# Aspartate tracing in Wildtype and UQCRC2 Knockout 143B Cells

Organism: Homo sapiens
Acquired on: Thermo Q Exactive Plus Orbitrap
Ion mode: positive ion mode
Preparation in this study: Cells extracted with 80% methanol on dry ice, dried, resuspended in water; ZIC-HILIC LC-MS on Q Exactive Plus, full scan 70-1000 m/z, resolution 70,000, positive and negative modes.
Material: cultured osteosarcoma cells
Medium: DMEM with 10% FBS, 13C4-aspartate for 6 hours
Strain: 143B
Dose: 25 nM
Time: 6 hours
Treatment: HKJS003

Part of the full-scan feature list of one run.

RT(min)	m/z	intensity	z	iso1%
14.05	98.984	1.4e6	-	-
14.09	74.097	7.9e6	-	-
14.12	119.086	5.3e5	-	-
14.26	114.091	6.9e5	-	-
14.31	119.086	5.6e5	-	-
14.34	74.097	8.1e6	-	-
14.39	88.076	9.0e6	-	-
14.92	171.149	7.7e6	-	-
14.95	74.097	9.2e6	-	-
14.95	113.107	2.0e6	-	-
14.95	114.091	7.3e5	-	-
14.97	184.073	1.1e6	-	-
15.14	74.097	9.4e6	-	-
15.14	91.055	3.8e5	-	-
15.16	113.107	1.9e6	-	-
15.21	88.076	1.0e7	-	-
15.26	171.149	7.8e6	-	-
15.29	74.097	9.6e6	-	-
15.36	104.107	2.9e5	-	-
15.38	171.149	7.5e6	-	-
15.38	113.107	2.0e6	-	-
15.43	98.984	1.6e6	-	-
15.43	114.091	8.0e5	-	-
15.46	149.023	1.8e6	-	-
15.46	119.086	6.8e5	-	-
15.46	215.153	3.1e5	-	-
15.58	114.091	8.2e5	-	-
15.63	88.076	1.1e7	-	-
15.63	118.086	1.1e6	-	-
15.65	113.107	2.1e6	-	-
15.87	88.076	1.1e7	-	-
15.87	74.097	1.0e7	-	-
15.89	171.149	7.8e6	-	-
15.92	114.091	8.4e5	-	-
15.94	149.023	1.8e6	-	-
16.11	74.097	1.0e7	-	-
16.16	90.092	5.3e5	-	-
16.19	88.076	1.0e7	-	-
16.19	114.091	8.2e5	-	-
16.19	119.086	6.4e5	-	-
16.36	88.076	1.0e7	-	-
16.40	88.076	1.0e7	-	-
